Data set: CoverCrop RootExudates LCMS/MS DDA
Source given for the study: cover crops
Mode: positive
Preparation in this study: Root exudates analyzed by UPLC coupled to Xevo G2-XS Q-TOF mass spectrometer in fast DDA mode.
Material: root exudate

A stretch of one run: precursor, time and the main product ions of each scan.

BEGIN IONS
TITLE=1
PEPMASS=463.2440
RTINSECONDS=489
123.0803 554
161.0992 533
235.1404 401
237.1092 408
279.1615 421
361.2710 466
375.2470 855
375.2640 490
401.2801 399
403.2512 999
403.2957 395
405.2661 674
417.2651 416
445.2909 887
END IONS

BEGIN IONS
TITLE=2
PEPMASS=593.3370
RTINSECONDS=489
212.1474 613
245.1174 537
277.1806 560
277.2315 462
331.1860 545
339.1843 583
356.2696 511
369.2048 454
516.3565 575
531.3442 446
575.4033 999
575.4237 583
575.4471 605
576.3999 477
END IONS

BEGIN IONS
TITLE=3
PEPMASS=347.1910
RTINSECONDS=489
107.0878 999
109.0643 507
119.0855 507
136.0729 620
137.0957 999
177.1321 934
179.1139 467
201.1497 507
208.0096 644
251.1799 583
260.2224 677
289.1720 659
290.1870 693
330.2509 451
END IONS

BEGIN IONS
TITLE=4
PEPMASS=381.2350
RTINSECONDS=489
91.0576 82
107.0864 158
123.0767 116
135.1185 126
165.1319 87
181.1230 100
210.1242 175
211.1296 76
233.1933 292
279.1957 119
335.2756 107
345.2458 77
363.2550 999
364.2604 242
END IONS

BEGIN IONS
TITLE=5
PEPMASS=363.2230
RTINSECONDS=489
109.0998 327
121.1030 349
131.0892 340
135.1169 825
137.1026 556
211.1020 412
219.1366 341
221.1153 438
235.1619 391
236.1689 446
261.1877 808
319.2350 377
322.1594 383
345.2439 999
END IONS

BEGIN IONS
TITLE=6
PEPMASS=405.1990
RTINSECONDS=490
97.1039 475
121.1063 419
133.1087 258
191.1052 482
205.1270 443
251.1262 629
265.1458 443
317.2135 495
345.2155 352
365.1872 399
387.2177 558
387.2495 999
388.2466 259
405.1996 708
END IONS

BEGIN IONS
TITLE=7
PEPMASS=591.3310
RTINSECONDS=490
112.1110 509
116.0715 598
133.1046 757
204.1467 687
227.1426 758
346.1404 615
349.2136 526
363.2075 517
417.2510 562
474.8831 999
573.3725 544
574.3602 517
582.7570 634
583.7881 580
END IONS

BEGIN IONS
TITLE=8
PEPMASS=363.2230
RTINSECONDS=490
107.0865 999
109.0638 440
123.1162 520
155.1133 723
177.1301 716
181.1194 815
181.1331 798
187.1546 487
237.1284 565
279.1894 487
305.1743 559
305.2007 836
345.2140 988
345.2497 714
END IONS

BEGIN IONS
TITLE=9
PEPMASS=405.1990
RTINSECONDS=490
173.1348 634
191.1097 707
219.1049 552
221.1237 744
234.1094 435
251.1248 854
251.1347 608
265.1451 785
277.1397 474
277.1873 438
301.2120 509
347.2216 625
387.2191 961
387.2523 999
END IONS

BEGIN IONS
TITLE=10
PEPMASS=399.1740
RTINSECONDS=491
123.0818 174
197.1424 123
201.1220 104
211.1595 156
253.0715 111
271.0782 128
281.1399 252
327.1318 417
327.1452 999
327.1601 339
353.1987 94
359.2216 224
382.2371 120
399.1765 216
END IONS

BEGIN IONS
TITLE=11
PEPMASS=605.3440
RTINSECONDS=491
98.0624 773
126.1335 666
160.1256 762
207.0579 956
308.1905 687
334.1991 880
393.2398 999
396.7683 795
466.2443 827
466.2941 569
472.7687 816
475.2734 762
545.3093 633
588.3598 752
END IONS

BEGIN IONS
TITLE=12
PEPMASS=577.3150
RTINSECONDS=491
151.0733 598
241.1677 590
293.1357 551
319.6865 999
349.2060 614
351.1376 543
354.1731 551
444.3144 574
454.3870 527
515.2940 787
515.3392 602
520.2617 700
548.8125 653
560.3401 834
END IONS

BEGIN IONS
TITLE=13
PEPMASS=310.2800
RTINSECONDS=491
81.0693 39
83.0916 52
112.1133 999
113.1197 49
121.1072 67
135.1136 33
142.0865 33
145.0951 47
151.1230 30
163.1123 43
177.1278 31
185.1361 36
191.1192 42
223.1103 32
END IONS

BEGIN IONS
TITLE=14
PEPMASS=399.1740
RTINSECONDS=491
83.0923 111
119.0896 113
159.1192 123
177.1237 121
181.0931 449
207.0787 123
277.1178 132
281.1394 223
283.1126 134
283.1532 119
327.1320 354
327.1436 999
338.2439 115
340.1375 128
END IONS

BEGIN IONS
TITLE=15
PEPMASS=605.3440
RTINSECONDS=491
112.1114 584
133.0893 695
279.1308 556
331.6877 869
347.2206 912
348.1409 582
411.2413 521
428.2471 573
543.3331 999
545.2826 617
568.2969 825
587.3598 834
588.2910 530
588.3996 721
END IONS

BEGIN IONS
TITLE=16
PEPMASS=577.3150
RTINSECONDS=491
92.0673 597
123.0814 483
265.1164 496
277.1532 509
297.1971 483
351.1928 516
402.7514 999
498.4218 476
501.8369 637
517.3101 559
518.3188 599
548.3361 536
559.3065 952
559.3532 776
END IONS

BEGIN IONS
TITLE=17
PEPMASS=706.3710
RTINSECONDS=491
146.0654 62
224.2015 46
274.1206 245
292.1342 72
310.1425 74
393.1384 33
393.1579 30
397.2483 31
455.1915 999
456.1924 172
456.2105 58
END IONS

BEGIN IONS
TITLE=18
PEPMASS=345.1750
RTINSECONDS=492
107.0477 489
113.0625 510
123.0788 510
133.1021 999
159.1206 532
163.1535 521
188.1180 532
189.1413 500
193.0834 586
200.1075 597
263.1049 885
314.1959 782
315.1078 554
322.8780 706
END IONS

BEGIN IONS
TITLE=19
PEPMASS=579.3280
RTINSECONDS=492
121.1026 465
123.0805 465
171.1149 999
276.1364 611
293.2240 583
353.2043 423
434.6756 458
480.2731 500
520.3226 627
525.2836 624
561.2759 472
561.3328 555
562.3138 458
562.3822 562
END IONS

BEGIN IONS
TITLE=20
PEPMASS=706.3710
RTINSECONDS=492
146.0609 68
274.1215 170
292.1292 84
310.1420 79
397.2515 44
438.1663 30
455.1928 999
456.1956 147
END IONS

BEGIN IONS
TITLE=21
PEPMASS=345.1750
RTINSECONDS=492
69.0721 583
107.0841 404
109.1034 538
133.1107 458
134.1030 502
135.0757 999
135.0901 517
157.0834 413
161.1237 431
196.0965 494
227.1476 691
232.1647 547
288.1947 431
328.2041 440
END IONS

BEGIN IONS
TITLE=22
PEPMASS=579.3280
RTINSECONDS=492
123.0839 39
181.1506 33
251.1221 33
276.1365 60
276.2056 52
293.1808 59
323.1916 35
486.6678 35
519.2667 39
544.2864 36
562.3183 48
562.3738 53
562.4749 35
579.3231 999
END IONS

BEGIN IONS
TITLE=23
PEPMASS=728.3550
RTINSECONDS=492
343.2115 6
458.7627 6
564.3574 6
582.8624 9
619.7906 5
666.4969 10
694.7629 6
710.3546 6
710.4620 6
728.3638 999
END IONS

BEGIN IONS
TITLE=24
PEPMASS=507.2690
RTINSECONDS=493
165.1332 339
178.1392 297
293.1392 316
318.2142 337
335.1767 343
335.2086 337
335.2237 390
336.2263 479
371.2527 362
445.2944 539
447.2810 999
463.7374 376
489.2578 380
489.2822 511
END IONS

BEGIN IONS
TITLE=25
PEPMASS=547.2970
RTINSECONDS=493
111.0508 28
121.1049 31
281.1086 33
283.1197 28
361.2111 31
377.1935 41
400.3354 31
407.2585 29
481.2494 39
498.3456 43
529.2966 55
529.3301 43
531.2789 31
547.2888 999
END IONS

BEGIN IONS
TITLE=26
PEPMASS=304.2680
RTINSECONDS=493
91.0546 999
92.0593 54
212.2376 777
213.2443 72
END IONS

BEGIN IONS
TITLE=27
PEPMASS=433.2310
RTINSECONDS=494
123.0840 359
127.0807 200
176.1487 999
187.1503 197
282.1581 206
295.1470 186
295.1569 201
345.2394 220
371.2581 240
373.2049 256
375.2152 335
415.2215 186
415.2568 471
415.2815 407
END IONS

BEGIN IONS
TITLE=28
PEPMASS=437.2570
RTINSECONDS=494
95.0861 70
113.0948 82
163.0735 80
233.1592 107
303.1224 150
345.2433 87
349.2728 117
379.2404 78
396.7627 120
419.2327 72
419.2505 133
419.2885 101
420.3038 77
437.2571 999
END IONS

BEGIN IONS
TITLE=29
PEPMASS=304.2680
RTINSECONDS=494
91.0545 999
92.0591 39
151.1132 30
212.2382 648
213.2401 62
END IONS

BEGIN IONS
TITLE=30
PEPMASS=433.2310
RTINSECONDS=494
123.0873 168
152.0629 102
176.1452 999
331.2628 116
345.2411 167
375.2193 103
389.2726 140
393.2642 102
398.2242 96
415.2402 203
415.2841 276
415.2972 119
416.2619 101
416.2809 95
END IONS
